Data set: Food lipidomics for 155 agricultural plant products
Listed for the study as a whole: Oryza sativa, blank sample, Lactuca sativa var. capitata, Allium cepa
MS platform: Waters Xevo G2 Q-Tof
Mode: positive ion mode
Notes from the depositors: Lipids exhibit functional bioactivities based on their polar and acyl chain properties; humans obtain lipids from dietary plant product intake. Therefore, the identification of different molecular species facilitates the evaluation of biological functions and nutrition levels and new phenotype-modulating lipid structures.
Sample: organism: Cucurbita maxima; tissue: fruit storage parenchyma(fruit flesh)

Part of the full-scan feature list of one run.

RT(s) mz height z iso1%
619 1106.907 6.4e2 - -
619 1033.845 5.2e2 - -
620 199.169 3.0e2 - -
620 1077.864 5.4e2 - -
620 1049.850 4.2e2 - -
620 758.560 2.7e2 - -
620 690.500 7.5e2 - -
620 960.864 8.2e2 - -
620 999.924 4.0e2 - -
621 190.960 1.1e3 - -
621 934.878 3.3e2 - -
621 691.504 3.1e2 - -
621 392.288 2.9e2 - -
621 131.036 2.8e2 - -
621 999.898 7.0e2 - -
621 209.085 3.3e2 - -
621 1059.868 2.4e2 - -
622 576.499 3.7e2 - -
622 693.436 3.3e2 - -
622 1001.937 2.7e2 - -
622 338.337 4.5e2 - -
622 1004.826 4.0e2 - -
622 1105.888 3.5e2 - -
622 118.090 2.7e2 - -
622 1035.883 2.6e2 - -
622 1032.850 5.0e2 - -
622 962.898 4.3e2 1 35
622 427.379 3.2e2 - -
622 712.505 4.7e2 - -
622 171.157 2.4e2 - -
623 1033.860 8.1e2 1 87
623 998.904 4.0e2 - -
623 1107.897 3.0e2 - -
624 712.488 5.5e2 1 57
624 689.489 4.2e2 - -
624 761.597 6.9e2 - -
624 690.510 5.2e2 - -
624 1104.932 4.6e2 - -
624 147.937 7.6e2 - -
624 167.038 5.9e2 - -
624 1104.896 3.5e2 - -
624 986.899 3.4e2 - -
624 758.569 2.7e2 - -
625 392.283 6.8e2 - -
625 1049.859 5.2e2 - -
625 999.919 3.3e2 - -
625 241.203 3.0e2 - -
625 338.353 2.8e2 - -
625 573.494 2.7e2 - -
625 693.433 5.9e2 - -
625 988.805 5.4e2 - -
625 713.480 4.2e2 - -
625 129.067 2.8e2 - -
625 886.838 8.7e2 - -
625 1106.943 6.2e2 1 26
625 207.160 3.9e2 - -
625 694.446 3.6e2 - -
625 169.125 2.5e2 - -
625 762.623 5.1e2 - -
625 129.104 4.8e2 - -
625 1077.853 3.2e2 1 69
625 689.505 3.0e2 - -
626 190.964 8.3e2 - -
626 1032.954 4.9e2 - -
626 987.905 4.3e2 - -
626 1033.846 7.6e2 - -
626 171.152 5.0e2 - -
626 1078.876 3.1e2 - -
626 710.465 2.9e2 - -
626 427.378 4.3e2 - -
626 1049.825 2.9e2 - -
626 149.936 9.4e2 - -
627 693.469 2.8e2 - -
627 573.486 3.9e2 - -
627 1006.837 3.8e2 - -
627 887.827 3.5e2 - -
627 533.411 3.0e2 - -
627 887.841 4.3e2 - -
627 960.893 3.3e2 1 76
627 922.878 3.8e2 - -
627 886.828 3.5e2 - -
627 1107.911 3.3e2 - -
628 761.627 7.0e2 - -
628 949.890 3.0e2 - -
628 711.492 2.5e2 - -
628 188.958 6.8e2 - -
628 710.465 5.5e2 - -
628 693.447 5.2e2 - -
628 690.494 3.5e2 - -
628 130.054 2.8e2 - -
628 1005.851 2.7e2 - -
628 886.861 2.3e2 1 49
628 1077.874 3.2e2 - -
628 1021.808 3.1e2 - -
628 427.368 4.3e2 - -
628 712.497 2.9e2 - -
629 948.885 7.1e2 - -
629 1078.877 3.5e2 1 40
629 207.159 4.1e2 - -
629 190.958 8.3e2 - -
629 762.637 7.2e2 1 23
629 871.573 3.4e2 - -
629 149.019 5.6e2 - -
629 171.141 4.4e2 - -
630 671.459 4.2e2 - -
630 714.520 2.9e2 - -
630 960.802 2.8e2 - -
630 974.896 2.5e2 - -
630 392.291 7.2e2 - -
630 948.900 6.1e2 - -
631 1032.841 3.7e2 - -
631 1048.855 2.4e2 - -
631 989.824 1.1e3 1 45
631 279.154 4.3e2 - -
631 392.284 4.0e2 - -
631 695.461 2.6e2 - -
631 717.433 2.7e2 - -
631 1026.968 2.4e2 - -
631 167.034 5.1e2 - -
631 1006.836 5.0e2 - -
631 241.205 4.6e2 - -
631 1034.840 3.8e2 - -
631 1048.905 3.3e2 1 27
632 1106.898 4.4e2 - -
632 712.469 2.9e2 - -
632 338.341 5.2e2 - -
632 713.491 3.4e2 - -
632 762.612 9.2e2 - -
632 1251.145 2.9e2 - -
632 1105.862 2.8e2 - -
632 948.867 2.7e2 - -
632 171.134 2.6e2 - -
632 1005.828 4.5e2 - -
632 226.182 3.5e2 - -
632 1035.863 3.2e2 - -
633 1033.829 9.2e2 - -
633 573.480 4.2e2 - -
633 207.161 2.8e2 - -
633 734.569 2.4e2 - -
633 1033.864 8.7e2 - -
633 1034.852 8.5e2 - -
633 756.548 3.5e2 - -
633 691.504 5.8e2 - -
633 763.625 4.0e2 - -
633 1251.172 3.7e2 - -
633 961.821 3.3e2 - -
633 209.078 2.9e2 - -
634 710.475 5.5e2 - -
634 1032.823 2.5e2 - -
634 338.353 5.5e2 - -
634 987.891 3.0e2 - -
634 1027.952 2.4e2 - -
634 1012.936 4.9e2 - -
634 689.487 4.7e2 - -
634 695.452 3.3e2 - -
634 1106.938 3.1e2 - -
634 936.906 3.1e2 - -
634 533.415 3.5e2 - -
635 975.913 3.1e2 - -
635 988.781 6.4e2 - -
635 693.434 4.7e2 - -
635 1047.901 4.1e2 - -
635 1006.830 3.6e2 - -
635 735.618 2.5e2 - -
635 1049.840 4.7e2 - -
635 962.796 4.4e2 - -
635 1032.882 3.4e2 - -
635 171.145 3.7e2 - -
635 573.478 3.7e2 1 36
635 1012.927 2.6e2 - -
636 710.453 4.2e2 - -
636 1005.792 3.0e2 - -
636 534.411 2.6e2 - -
636 1106.911 3.7e2 1 34
636 419.314 2.7e2 - -
637 988.812 6.7e2 - -
637 392.282 5.3e2 - -
637 279.163 4.9e2 - -
637 169.137 4.7e2 - -
637 534.427 3.3e2 - -
637 714.506 2.4e2 - -
637 734.588 9.3e2 - -
637 1105.930 3.0e2 - -
637 974.917 8.1e2 - -
637 1035.848 6.2e2 - -
637 975.906 4.6e2 - -
637 1251.179 3.0e2 - -
637 573.484 2.5e2 - -
637 762.637 7.4e2 - -
637 671.464 5.0e2 - -
637 207.163 4.6e2 - -
637 130.053 2.8e2 - -
637 991.866 2.5e2 - -
638 712.484 5.3e2 - -
638 188.961 9.7e2 - -
638 690.500 8.4e2 - -
638 241.202 4.9e2 - -
638 149.936 7.7e2 - -
638 129.103 4.3e2 - -
638 716.531 2.5e2 - -
638 710.477 8.5e2 - -
638 1253.161 3.4e2 - -
638 991.853 2.5e2 - -
639 762.624 1.1e3 - -
639 974.900 5.3e2 - -
639 1050.853 3.3e2 - -
639 734.596 6.5e2 - -
639 671.451 3.2e2 - -
639 131.036 2.7e2 - -
639 1032.846 6.3e2 - -
639 1035.899 4.6e2 - -
639 153.127 2.9e2 - -
639 1105.913 2.8e2 - -
639 1060.879 2.3e2 - -
640 279.163 5.3e2 - -
640 1251.154 2.8e2 - -
640 688.517 6.5e2 - -
640 1000.922 2.7e2 - -
640 711.478 3.3e2 - -
640 183.104 2.7e2 - -
641 990.841 4.2e2 - -
641 113.025 2.8e2 - -
641 413.268 2.6e2 - -
641 710.455 2.4e2 - -
641 1251.177 3.1e2 - -
641 962.899 2.7e2 - -
641 988.828 5.8e2 - -
641 671.471 2.7e2 - -
642 761.630 1.0e3 - -
642 1049.875 5.7e2 - -
642 129.106 5.2e2 - -
642 690.517 4.5e2 - -
642 1032.839 4.0e2 - -
642 689.483 3.7e2 - -
642 960.786 9.8e2 - -
642 279.158 4.7e2 - -
642 338.339 5.7e2 - -
642 209.081 4.0e2 - -
642 988.808 3.8e2 - -
643 688.504 7.1e2 - -
643 171.149 4.1e2 - -
643 427.375 3.1e2 - -
643 279.162 4.1e2 - -
643 427.384 3.9e2 - -
643 695.459 3.0e2 - -
643 1077.884 3.7e2 - -
643 1021.810 2.6e2 - -
643 710.489 3.5e2 - -
644 671.453 5.9e2 - -
644 1019.888 3.7e2 - -
644 960.804 9.7e2 - -
644 1060.868 4.4e2 - -
644 207.162 3.2e2 - -
644 1059.867 2.9e2 - -
644 129.102 2.7e2 - -
644 190.961 7.4e2 - -
644 713.488 3.9e2 - -
644 1060.851 2.5e2 - -
644 963.902 5.3e2 - -
644 712.483 4.1e2 - -
644 734.589 3.5e2 - -
645 693.444 4.0e2 1 54
645 961.788 5.5e2 - -
645 960.763 4.3e2 - -
645 762.627 6.0e2 - -
645 689.490 4.8e2 - -
646 756.535 3.2e2 - -
646 149.025 9.6e2 - -
646 990.832 2.9e2 - -
647 1251.136 4.4e2 - -
647 575.505 3.2e2 - -
647 734.599 3.4e2 - -
647 988.828 5.5e2 1 72
647 573.483 3.2e2 - -
647 1060.883 3.1e2 - -
647 199.174 2.9e2 - -
648 871.590 4.0e2 1 34
648 158.156 3.3e2 - -
648 209.081 3.1e2 - -
648 427.366 2.8e2 - -
648 1033.841 8.9e2 - -
648 241.209 4.9e2 - -
648 691.512 3.8e2 - -
648 129.102 3.2e2 - -
648 690.488 2.7e2 - -
648 695.451 3.2e2 - -
648 712.486 3.2e2 - -
648 761.585 4.2e2 - -
648 149.029 3.7e2 - -
649 392.295 3.9e2 - -
649 692.507 4.0e2 - -
649 690.509 4.8e2 - -
649 1033.851 8.0e2 - -
649 1061.872 6.3e2 - -
649 1020.826 3.0e2 - -
650 1034.838 6.9e2 - -
650 689.506 3.6e2 - -
650 279.158 3.3e2 - -
650 960.805 2.5e2 - -
650 710.484 4.5e2 - -
650 693.422 2.5e2 - -
650 139.124 3.2e2 - -
650 219.175 2.8e2 - -
650 207.164 2.6e2 - -
650 573.494 2.6e2 - -
651 1032.854 3.5e2 - -
651 989.840 2.5e2 - -
651 712.494 4.2e2 - -
651 734.590 3.0e2 - -
651 338.346 3.6e2 - -
651 125.107 2.8e2 - -
652 392.286 6.4e2 - -
652 129.101 4.1e2 - -
652 241.204 5.7e2 - -
652 129.106 4.9e2 - -
652 693.446 4.6e2 - -
652 715.425 3.1e2 - -
652 756.562 3.0e2 - -
652 169.138 2.9e2 - -
652 575.493 2.6e2 - -
652 167.033 4.4e2 - -
652 710.474 3.6e2 - -
652 251.131 2.4e2 - -
652 671.461 7.7e2 - -
652 1033.864 6.2e2 - -
652 279.160 4.3e2 - -
652 188.202 3.5e2 - -
652 1034.883 3.0e2 - -
653 733.597 3.2e2 - -
653 714.498 3.1e2 - -
654 1000.845 4.2e2 - -
654 960.808 3.0e2 - -
654 338.341 5.9e2 - -
654 1061.894 4.1e2 - -
654 961.812 4.0e2 - -
654 241.702 3.0e2 - -
654 149.023 5.9e2 - -
654 988.923 4.7e2 - -
655 774.616 3.8e2 - -
655 171.152 3.8e2 - -
655 198.159 2.4e2 - -
655 694.453 2.4e2 - -
655 1034.864 4.4e2 - -
655 167.034 4.0e2 - -
655 950.896 2.6e2 - -
655 427.371 3.3e2 - -
655 691.508 3.0e2 - -
655 688.485 1.0e3 - -
655 1001.850 4.2e2 - -
656 279.160 5.2e2 - -
656 715.437 2.9e2 - -
656 338.347 4.0e2 - -
656 199.173 2.7e2 - -
656 392.274 4.5e2 - -
656 914.868 3.0e2 - -
656 690.532 2.5e2 - -
657 693.463 4.0e2 - -
657 1002.812 5.0e2 - -
657 690.495 4.2e2 - -
657 1060.877 2.5e2 - -
657 790.653 3.0e2 - -
657 715.412 2.4e2 - -
658 775.639 3.3e2 - -
658 961.797 2.9e2 - -
658 1034.878 3.1e2 - -
658 1001.837 5.6e2 - -
658 774.628 4.1e2 - -
659 1000.816 8.2e2 - -
659 171.152 4.1e2 - -
659 171.136 2.8e2 - -
659 774.659 4.5e2 - -
659 773.626 6.1e2 - -
659 716.495 3.1e2 - -
659 763.644 6.8e2 - -
659 710.477 6.7e2 - -
660 694.456 3.0e2 - -
660 773.613 7.0e2 - -
660 1000.828 6.5e2 - -
660 1061.868 4.0e2 - -
660 693.431 3.1e2 - -
661 279.164 2.7e2 - -
661 1017.852 6.6e2 - -
661 790.665 4.4e2 - -
661 714.507 4.2e2 - -
661 773.637 3.8e2 - -
661 534.421 3.6e2 - -
661 789.650 7.5e2 - -
661 413.266 3.1e2 - -
661 1033.866 2.7e2 - -
661 716.509 2.4e2 - -
662 690.514 6.0e2 - -
662 758.560 2.7e2 - -
662 1048.870 2.5e2 - -
662 149.025 7.7e2 - -
662 712.483 6.0e2 - -
662 733.585 4.4e2 - -
662 183.149 4.2e2 - -
663 735.592 3.5e2 - -
663 695.459 3.5e2 - -
663 990.819 8.4e2 - -
